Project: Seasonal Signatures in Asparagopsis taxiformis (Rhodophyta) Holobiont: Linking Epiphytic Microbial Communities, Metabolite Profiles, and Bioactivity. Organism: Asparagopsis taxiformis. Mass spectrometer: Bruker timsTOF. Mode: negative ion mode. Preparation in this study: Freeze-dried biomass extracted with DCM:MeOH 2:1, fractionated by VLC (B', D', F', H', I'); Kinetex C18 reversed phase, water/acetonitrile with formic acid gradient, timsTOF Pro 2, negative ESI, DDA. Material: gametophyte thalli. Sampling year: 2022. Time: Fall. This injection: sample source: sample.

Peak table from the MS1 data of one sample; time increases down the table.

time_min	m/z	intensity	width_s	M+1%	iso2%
6.25	350.8710	2.8e3	71	-	-
6.25	244.9062	2.7e3	100	-	-
6.25	503.9159	1.7e3	4	-	-
6.29	315.2548	2.3e3	12	-	-
6.29	546.8261	1.5e3	40	-	-
6.31	241.2178	1.7e3	22	-	-
6.31	246.9430	1.3e3	20	-	-
6.33	456.8349	1.8e3	61	-	-
6.35	239.0604	2.8e3	4	-	-
6.35	144.9759	1.4e3	15	-	-
6.35	612.7982	1.2e3	9	-	-
6.38	310.9358	1.3e3	7	-	-
6.40	359.8154	1.9e3	5	-	-
6.40	500.8161	1.4e3	11	-	-
6.42	280.8280	2.0e3	4	-	-
6.43	388.8190	1.5e3	4	-	-
6.51	246.8996	1.3e3	5	-	-
6.54	618.5721	1.9e3	4	-	-
6.58	271.2283	2.3e3	9	-	-
6.58	185.1546	2.3e3	4	-	-
6.59	310.9356	1.4e3	10	-	-
6.61	444.7116	2.9e3	6	-	-
6.61	430.6961	2.8e3	5	-	-
6.61	384.6907	2.6e3	5	-	-
6.61	448.7081	2.6e3	5	-	-
6.61	388.6867	2.2e3	5	-	-
6.61	326.9245	1.7e3	11	-	-
6.63	369.0937	1.7e3	5	-	-
6.66	894.8119	2.7e3	14	-	-
6.66	746.9556	2.4e3	10	-	-
6.66	421.1422	1.9e3	5	-	-
6.66	467.0909	1.7e3	7	-	-
6.68	330.9200	1.9e3	11	-	-
6.70	662.8981	2.2e3	10	-	-
6.70	514.0820	1.6e3	9	-	-
6.71	716.4644	2.8e3	4	-	-
6.71	718.4615	2.4e3	5	-	-
6.73	506.8322	2.0e3	19	-	-
6.75	986.7487	1.4e3	4	-	-
6.77	217.0031	1.2e3	12	-	-
6.77	166.8976	1.0e3	10	-	-
6.78	335.2236	2.3e3	13	-	-
6.78	144.9649	1.5e3	44	-	-
6.78	880.8172	1.4e3	8	-	-
6.81	752.9045	2.4e3	24	-	-
6.85	323.2232	2.9e3	5	-	-
6.85	567.0480	2.2e3	11	-	-
6.85	589.0304	1.6e3	6	-	-
6.89	416.8425	1.5e3	20	-	-
6.89	204.9710	1.5e3	23	-	-
6.89	184.8636	1.3e3	10	-	-
6.90	376.9076	1.5e3	16	-	-
6.92	246.8988	1.6e3	8	-	-
6.96	315.2182	2.1e3	4	-	-
6.97	182.8250	1.8e3	21	-	-
6.99	385.1783	2.0e3	4	-	-
6.99	210.8873	1.4e3	9	-	-
7.02	274.1818	2.8e3	7	-	-
7.02	515.7822	1.3e3	7	-	-
7.04	587.0462	2.8e3	6	-	-
7.06	253.2181	3.0e3	5	-	-
7.06	491.3240	2.7e3	10	-	-
7.06	481.0812	2.4e3	6	-	-
7.06	497.0512	2.3e3	6	-	-
7.06	631.0365	2.2e3	5	-	-
7.10	425.6585	2.7e3	5	-	-
7.10	421.6620	2.4e3	5	-	-
7.10	230.8114	2.3e3	156	-	-
7.10	358.7389	2.2e3	5	-	-
7.10	360.7376	1.6e3	5	-	-
7.19	714.9297	2.3e3	14	-	-
7.19	166.8979	1.9e3	11	-	-
7.21	235.1346	2.3e3	4	-	-
7.23	754.9199	1.4e3	5	-	-
7.25	281.1400	2.0e3	4	-	-
7.26	319.2312	1.6e3	10	-	-
7.28	860.8521	2.0e3	12	-	-
7.30	295.2282	2.0e3	12	-	-
7.31	506.8334	1.5e3	11	-	-
7.31	182.8249	1.5e3	31	-	-
7.33	310.8782	1.9e3	38	-	-
7.35	299.2594	1.9e3	6	-	-
7.37	204.9709	1.2e3	7	-	-
7.38	353.2338	2.8e3	7	-	-
7.42	283.2284	1.3e3	5	-	-
7.42	352.8631	1.1e3	10	-	-
7.43	276.9734	2.1e3	6	-	-
7.43	582.9974	1.2e3	6	-	-
7.45	872.8517	1.6e3	7	-	-
7.45	443.1406	1.1e3	8	-	-
7.47	457.7409	2.4e3	17	-	-
7.47	208.9084	1.4e3	17	-	-
7.49	337.2061	2.7e3	4	-	-
7.51	764.9206	1.4e3	4	-	-
7.52	210.8876	1.7e3	84	-	-
7.52	144.9648	1.5e3	15	-	-
7.58	738.9271	2.0e3	5	-	-
7.58	267.2334	1.4e3	9	-	-
7.65	542.9875	2.5e3	4	-	-
7.67	313.2390	2.5e3	7	-	-
7.68	416.3205	2.5e3	11	-	-
7.68	114.9341	1.3e3	4	-	-
7.70	452.2973	2.8e3	5	-	-
7.72	321.2108	2.4e3	4	-	-
7.72	878.7993	2.0e3	8	-	-
7.75	770.8683	2.7e3	8	-	-
7.77	251.2019	1.7e3	7	-	-
7.77	134.8945	1.5e3	7	-	-
7.79	874.8669	1.4e3	7	-	-
7.79	746.9549	1.2e3	6	-	-
7.81	782.9322	1.5e3	6	-	-
7.81	471.7563	1.5e3	11	-	-
7.83	263.1653	2.8e3	6	-	-
7.85	593.0942	3.0e3	9	-	-
7.85	509.1127	2.9e3	9	-	-
7.85	461.1327	2.7e3	6	-	-
7.85	525.0814	2.7e3	8	-	-
7.85	609.0142	2.6e3	8	-	-
7.85	529.1413	1.9e3	6	-	-
7.85	615.0765	1.6e3	6	-	-
7.85	211.8830	1.2e3	11	-	-
7.87	208.9084	2.8e3	11	-	-
7.87	575.0852	2.6e3	9	-	-
7.87	186.8609	1.5e3	5	-	-
7.96	246.8985	1.6e3	75	-	-
8.02	537.3276	2.9e3	11	-	-
8.02	527.2992	2.7e3	11	-	-
8.05	156.9551	2.3e3	7	-	-
8.05	557.8312	1.9e3	8	-	-
8.05	221.1548	1.8e3	43	-	-
8.07	701.5947	3.0e3	9	-	-
8.07	383.1752	2.1e3	9	-	-
8.07	485.7724	1.9e3	13	-	-
8.07	236.1053	1.8e3	8	-	-
8.07	283.2647	1.6e3	8	-	-
8.07	611.0305	1.6e3	7	-	-
8.07	211.1340	1.5e3	8	-	-
8.07	242.7904	1.4e3	8	-	-
8.07	351.2174	1.3e3	8	-	-
8.10	443.1420	2.7e3	38	-	-
8.10	196.0618	2.2e3	6	-	-
8.10	391.3112	1.9e3	7	-	-
8.10	138.0563	1.4e3	15	-	-
8.13	687.5788	1.9e3	9	-	-
8.20	267.2695	3.0e3	4	-	-
8.22	171.1028	2.1e3	5	-	-
8.22	162.9604	1.6e3	12	-	-
8.30	186.9261	2.1e3	28	-	-
8.32	311.2596	2.2e3	6	-	-
8.32	457.3291	1.4e3	6	-	-
8.34	403.3583	1.6e3	6	-	-
8.34	571.8454	1.5e3	5	-	-
8.36	732.8951	2.2e3	10	-	-
8.36	433.3323	1.7e3	5	-	-
8.36	100.9860	1.1e3	10	-	-
8.38	499.1928	2.8e3	6	-	-
8.38	499.7879	1.7e3	12	-	-
8.38	166.8977	1.4e3	15	-	-
8.40	409.2230	2.0e3	6	-	-
8.40	559.2142	1.9e3	6	-	-
8.40	154.9476	1.2e3	6	-	-
8.44	341.2698	2.3e3	18	-	-
8.44	571.0185	2.2e3	4	-	-
8.44	303.2327	2.2e3	6	-	-
8.44	535.2114	1.3e3	20	-	-
8.46	339.2176	1.7e3	4	-	-
8.46	430.2496	1.5e3	8	-	-
8.46	144.9649	1.4e3	6	-	-
8.48	908.8278	2.8e3	12	-	-
8.48	208.9084	1.2e3	13	-	-
8.52	543.0375	2.6e3	5	-	-
8.52	1000.7628	1.7e3	9	-	-
8.52	764.9206	1.3e3	14	-	-
8.54	343.2677	2.0e3	61	-	-
8.54	196.0620	1.4e3	18	-	-
8.58	649.3804	2.1e3	5	-	-
8.62	134.9730	2.3e3	58	-	-
8.62	585.8618	1.6e3	7	-	-
8.66	800.8979	1.8e3	14	-	-
8.66	116.9725	1.3e3	15	-	-
8.68	327.1799	1.9e3	24	-	-
8.68	195.1389	1.4e3	5	-	-
8.70	465.3051	2.8e3	5	-	-
8.70	469.2391	2.2e3	59	-	-
8.70	380.8898	1.2e3	6	-	-
8.72	367.2862	2.8e3	6	-	-
8.72	734.9106	2.1e3	8	-	-
8.72	513.8033	1.7e3	12	-	-
8.72	141.0173	1.7e3	52	-	-
8.74	172.8433	1.4e3	36	-	-
8.74	188.9057	1.3e3	12	-	-
8.78	365.2187	1.3e3	26	-	-
8.83	341.2705	2.9e3	6	-	-
8.83	414.3232	2.3e3	7	-	-
8.83	368.3169	2.2e3	10	-	-
8.83	489.1895	1.8e3	42	-	-
8.86	468.2336	1.6e3	40	-	-
8.88	305.2490	2.3e3	12	-	-
8.88	465.2244	2.3e3	47	-	-
8.88	489.2687	2.2e3	73	-	-
8.88	127.0011	1.4e3	19	-	-
8.90	138.9404	1.8e3	14	-	-
8.92	571.1504	2.2e3	16	-	-
8.94	290.7757	1.7e3	116	-	-
8.94	599.8779	1.7e3	8	-	-
8.96	497.1311	2.7e3	8	-	-
8.96	353.1854	1.9e3	7	-	-
8.96	411.2583	1.6e3	9	-	-
8.96	367.1625	1.6e3	19	-	-
8.96	236.1057	1.5e3	10	-	-
9.00	355.2117	2.4e3	7	-	-
9.00	315.1894	2.2e3	7	-	-
9.00	683.3908	2.2e3	9	-	-
9.00	379.2082	2.2e3	8	-	-
9.00	411.1694	2.0e3	16	-	-
9.00	527.8195	1.8e3	15	-	-
9.00	425.1859	1.2e3	15	-	-
9.03	221.0671	1.7e3	39	-	-
9.03	807.1198	1.7e3	7	-	-
9.03	369.2813	1.6e3	45	-	-
9.06	167.0718	1.8e3	7	-	-
9.06	355.3226	1.6e3	8	-	-
9.06	591.1678	1.5e3	10	-	-
9.08	285.2635	2.3e3	32	-	-
9.08	604.1897	2.3e3	27	-	-
9.08	579.1415	2.1e3	15	-	-
9.08	172.9581	1.8e3	57	-	-
9.08	585.1661	1.7e3	17	-	-
9.08	581.1390	1.5e3	14	-	-
9.11	449.1233	2.3e3	22	-	-
9.11	116.9725	1.6e3	10	-	-
9.14	495.3686	2.8e3	21	-	-
9.14	154.9475	2.1e3	82	-	-
9.17	682.3330	2.1e3	44	-	-
9.17	470.2613	1.2e3	24	-	-
9.19	678.2775	2.6e3	22	-	-
9.19	729.2000	2.1e3	9	-	-
9.19	456.2724	2.0e3	31	-	-
9.19	637.1467	1.5e3	21	-	-
9.19	345.0159	1.5e3	11	-	-
9.19	639.1446	1.4e3	14	-	-
9.22	593.1573	2.0e3	17	-	-
9.22	332.2961	1.8e3	14	-	-
9.22	343.2670	1.5e3	9	-	-
9.22	536.2950	1.3e3	10	-	-
9.22	651.1623	1.3e3	7	-	-
9.25	510.2630	2.9e3	19	-	-
9.25	496.2487	2.5e3	16	-	-
9.25	494.2494	2.3e3	10	-	-
9.25	463.1397	2.1e3	16	-	-
9.25	508.2639	2.0e3	10	-	-
9.25	547.1777	1.9e3	7	-	-
9.25	405.0373	1.7e3	19	-	-
9.25	305.0034	1.7e3	22	-	-
9.25	487.1942	1.6e3	40	-	-
9.25	448.2418	1.5e3	14	-	-
9.25	377.2335	1.4e3	12	-	-
9.28	433.1724	3.0e3	23	-	-
9.28	475.1837	2.4e3	29	-	-
9.28	447.2385	2.2e3	61	-	-
9.28	556.3020	2.1e3	22	-	-
9.28	541.8352	2.0e3	14	-	-
9.28	543.1654	1.7e3	24	-	-
9.28	411.2595	1.1e3	11	-	-
9.31	767.2599	1.8e3	8	-	-
9.34	445.1201	2.8e3	7	-	-
9.34	196.8432	2.6e3	17	-	-
9.42	127.0015	2.6e3	33	-	-
9.46	114.9342	1.7e3	113	-	-
9.46	557.1811	1.4e3	21	-	-
9.48	489.1959	2.9e3	15	-	-
9.48	561.1945	2.0e3	9	-	-
9.51	367.1621	1.4e3	19	-	-
9.54	242.7905	1.6e3	7	-	-
9.58	547.2926	2.4e3	7	-	-
9.61	323.2596	2.4e3	16	-	-
9.61	652.2873	1.7e3	7	-	-
9.61	645.2333	1.6e3	13	-	-
9.61	468.2338	1.2e3	20	-	-
9.64	156.9966	1.5e3	15	-	-
9.67	537.2357	2.7e3	15	-	-
9.67	328.2864	2.0e3	7	-	-
9.67	575.2100	1.9e3	8	-	-
9.67	549.3077	1.9e3	10	-	-
9.67	435.2969	1.6e3	73	-	-
9.67	503.2137	1.3e3	13	-	-
9.70	511.2605	1.3e3	24	-	-
9.70	411.2580	1.2e3	12	-	-
9.73	625.5604	2.7e3	10	-	-
9.75	523.3974	2.8e3	19	-	-
9.80	459.3269	1.9e3	10	-	-
9.80	579.4002	1.1e3	11	-	-
9.83	417.3407	2.4e3	36	-	-
9.83	421.2813	1.6e3	38	-	-
9.89	569.8666	2.4e3	21	-	-
9.89	457.2089	2.1e3	17	-	-
9.92	587.2298	2.2e3	12	-	-
9.95	456.2702	1.9e3	14	-	-
9.95	560.2792	1.7e3	12	-	-
9.95	563.2489	1.7e3	37	-	-
9.95	703.3008	1.4e3	11	-	-
9.95	383.1748	1.2e3	20	-	-
10.01	419.2014	2.8e3	17	-	-
10.03	623.3503	1.1e3	18	-	-
10.06	242.7903	1.4e3	22	-	-
10.09	465.3080	2.4e3	121	-	-
10.09	196.8431	1.5e3	32	-	-
10.14	239.0604	2.8e3	9	-	-
10.14	720.3205	1.9e3	24	-	-
10.14	733.5953	1.6e3	31	-	-
10.14	455.2729	1.3e3	17	-	-
10.18	136.8919	2.4e3	107	-	-
10.18	233.1546	1.9e3	13	-	-
10.21	583.8818	2.2e3	30	-	-
10.24	673.2969	1.8e3	9	-	-
10.24	734.5931	1.5e3	24	-	-
10.24	277.1834	1.4e3	17	-	-
10.24	240.7923	1.3e3	13	-	-
10.27	585.2243	2.1e3	15	-	-
10.30	732.5922	2.6e3	47	-	-
10.30	489.3599	1.9e3	11	-	-
10.33	953.5973	2.6e3	13	56	51
10.37	325.3110	2.0e3	8	-	-
10.37	917.6213	1.5e3	9	-	-
10.40	720.3208	2.2e3	15	-	-
10.43	697.6185	2.3e3	69	-	-
10.43	478.3549	2.0e3	8	-	-
10.46	556.3038	2.2e3	18	-	-
10.46	214.8352	2.0e3	107	-	-
10.46	742.6205	1.6e3	31	-	-
10.49	393.3743	2.1e3	13	-	-
10.49	242.7904	1.7e3	30	-	-
10.49	469.2297	1.3e3	13	-	-
10.49	842.4903	1.1e3	11	-	-
10.55	597.8981	1.6e3	18	-	-
10.58	469.2889	1.6e3	39	-	-
10.58	853.7338	1.5e3	11	-	-
10.58	585.5294	1.5e3	18	-	-
10.61	485.4579	1.6e3	22	-	-
10.61	852.5205	1.3e3	21	-	-
10.64	536.3826	1.9e3	22	-	-
10.64	615.3631	1.7e3	32	-	-
10.64	633.2868	1.5e3	13	-	-
10.64	680.2775	1.2e3	20	-	-
10.67	665.4905	2.2e3	75	-	-
10.67	777.5520	2.0e3	21	-	-
10.67	425.3070	1.9e3	8	-	-
10.67	621.4815	1.8e3	55	-	-
10.67	591.4308	1.7e3	47	-	-
10.67	487.3637	1.2e3	11	-	-
10.67	502.4204	1.2e3	15	-	-
10.67	294.1799	1.2e3	17	-	-
10.70	344.2813	2.5e3	13	-	-
10.70	737.4954	2.2e3	9	68	-
10.70	339.3271	2.0e3	17	-	-
10.70	634.5892	1.6e3	13	-	-
10.70	345.2836	1.6e3	20	-	-
10.70	473.2817	1.4e3	8	-	-
10.74	732.2955	2.8e3	8	-	-
10.74	570.0740	2.5e3	9	-	-
10.74	144.9649	2.1e3	181	-	-
10.74	769.4853	1.4e3	20	-	-
10.74	174.8415	1.3e3	17	-	-
10.74	523.3395	1.3e3	17	-	-
10.74	605.4801	1.1e3	17	-	-
10.77	218.8311	2.3e3	76	-	-
10.77	585.2236	1.9e3	19	-	-
10.77	607.4575	1.4e3	23	-	-
10.77	761.6197	1.3e3	18	-	-
10.80	130.9442	2.6e3	43	-	-
10.80	367.1626	2.3e3	75	-	-
10.80	425.3642	1.9e3	9	-	-
10.80	550.3861	1.9e3	60	-	-
10.80	118.9274	1.7e3	17	-	-
10.80	236.1057	1.6e3	63	-	-
10.83	114.9343	2.7e3	53	-	-
10.83	670.5642	2.6e3	39	-	-
10.83	481.3028	2.1e3	116	-	-
10.86	735.5279	2.6e3	59	-	-
10.86	743.4502	2.6e3	9	-	-
10.86	129.0556	2.6e3	60	-	-
10.86	605.4462	1.8e3	39	-	-
10.86	365.2189	1.8e3	57	-	-
10.86	698.6290	1.6e3	37	-	-
10.86	670.6036	1.5e3	23	-	-
10.86	977.6421	1.5e3	13	-	-
10.89	561.4384	2.4e3	57	-	-
10.89	639.5208	2.1e3	35	-	-
10.89	963.6265	2.0e3	13	-	-
10.89	171.1029	1.6e3	55	-	-
10.89	527.4470	1.3e3	20	-	-
10.92	121.0296	2.8e3	40	-	-
10.92	669.4103	2.6e3	19	-	-
10.92	523.2755	2.4e3	9	-	-
10.92	850.5052	2.1e3	34	-	-
10.92	171.1393	1.9e3	57	-	-
10.92	671.2973	1.7e3	23	-	-
10.92	717.5726	1.7e3	36	-	-
10.92	525.2734	1.6e3	7	-	-
10.92	840.4784	1.6e3	29	-	-
